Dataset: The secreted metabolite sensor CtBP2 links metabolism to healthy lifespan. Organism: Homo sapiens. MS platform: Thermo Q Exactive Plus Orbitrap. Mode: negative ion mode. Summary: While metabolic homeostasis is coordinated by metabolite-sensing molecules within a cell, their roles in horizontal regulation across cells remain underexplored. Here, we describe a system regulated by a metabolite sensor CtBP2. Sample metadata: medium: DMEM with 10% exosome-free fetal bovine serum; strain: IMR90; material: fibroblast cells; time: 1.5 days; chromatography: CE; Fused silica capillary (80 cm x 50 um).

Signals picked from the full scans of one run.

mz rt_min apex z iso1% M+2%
389.130 4.72 7.4e4 - - -
297.082 4.72 7.3e4 - - -
251.077 4.72 7.3e4 - - -
295.067 4.72 7.2e4 - - -
345.140 4.72 7.1e4 - - -
377.130 4.72 6.9e4 - - -
373.098 4.72 6.7e4 - - -
331.125 4.72 6.3e4 - - -
387.114 4.72 6.0e4 - - -
311.098 4.72 5.5e4 - - -
316.088 4.72 5.4e4 - - -
300.093 4.72 5.3e4 - - -
303.093 4.72 4.8e4 - - -
417.125 4.72 4.6e4 - - -
193.072 4.72 4.2e4 - - -
175.061 4.72 3.6e4 - - -
286.078 4.72 3.3e4 - - -
239.041 4.72 3.2e4 - - -
433.120 4.72 2.8e4 - - -
391.109 4.72 2.8e4 - - -
295.103 4.72 2.4e4 - - -
342.104 4.72 2.4e4 - - -
401.093 4.72 2.4e4 - - -
309.119 4.72 2.1e4 - - -
365.109 4.72 2.0e4 - - -
265.093 4.72 1.9e4 - - -
211.082 4.73 2.6e5 - - -
287.098 4.73 2.5e5 - - -
317.109 4.73 1.0e5 - - -
191.056 4.73 9.9e4 - - -
345.104 4.73 8.6e4 - - -
301.114 4.73 5.9e4 - - -
371.119 4.73 5.6e4 - - -
373.135 4.73 5.3e4 - - -
223.082 4.73 4.9e4 - - -
401.130 4.73 4.3e4 - - -
313.114 4.73 4.1e4 - - -
399.114 4.73 3.8e4 - - -
437.151 4.73 3.5e4 - - -
244.067 4.74 2.0e5 - - -
273.082 4.74 1.9e5 - - -
269.088 4.74 1.9e5 - - -
78.959 4.74 1.3e5 - - -
299.098 4.74 1.1e5 - - -
71.014 4.74 1.0e5 - - -
284.099 4.74 1.0e5 - - -
271.086 4.74 9.2e4 - - -
343.088 4.74 6.9e4 - - -
283.103 4.74 4.8e4 - - -
309.010 4.74 2.5e4 - - -
133.014 4.75 3.6e5 - - -
149.009 4.75 2.8e5 - - -
296.135 4.75 2.7e5 - - -
146.993 4.75 2.1e5 - - -
315.093 4.75 1.4e5 - - -
177.004 4.75 1.1e5 - - -
179.020 4.75 1.1e5 - - -
329.109 4.75 7.7e4 - - -
192.999 4.75 5.0e4 - - -
331.088 4.75 4.5e4 - - -
359.083 4.75 4.4e4 - - -
251.004 4.75 4.0e4 - - -
165.004 4.75 3.7e4 - - -
186.988 4.75 3.3e4 - - -
389.093 4.75 3.1e4 - - -
301.077 4.76 3.3e5 - - -
300.130 4.76 2.9e5 - - -
385.161 4.76 2.8e5 1 20 -
330.122 4.76 2.6e5 - - -
290.091 4.76 2.0e5 - - -
134.993 4.76 2.0e5 - - -
286.114 4.76 1.7e5 - - -
545.229 4.76 1.6e5 - - -
396.127 4.76 1.4e5 1 15 -
329.072 4.76 7.2e4 - - -
594.217 4.76 6.0e4 - - -
503.178 4.76 5.2e4 - - -
763.312 4.76 4.2e4 - - -
71.913 4.76 3.6e4 - - -
388.073 4.76 3.1e4 - - -
409.156 4.76 2.5e4 - - -
461.127 4.77 1.6e5 1 24 -
127.051 4.77 1.2e5 - - -
280.052 4.77 4.6e4 - - -
351.020 4.77 2.0e4 - - -
342.067 4.78 9.6e4 - - -
96.970 4.79 2.8e5 - - -
88.040 4.79 1.3e5 - - -
74.025 4.79 8.9e4 - - -
159.989 4.79 6.2e4 - - -
88.004 4.79 6.0e4 - - -
170.993 4.79 1.6e4 - - -
120.002 4.79 9.2e3 - - -
306.994 4.79 9.2e3 - - -
724.025 4.79 3.0e4 - - -
666.019 4.79 2.3e4 - - -
257.966 4.79 1.4e4 - - -
216.975 4.79 9.0e3 - - -
186.965 4.80 4.9e4 - - -
667.014 4.80 1.9e4 - - -
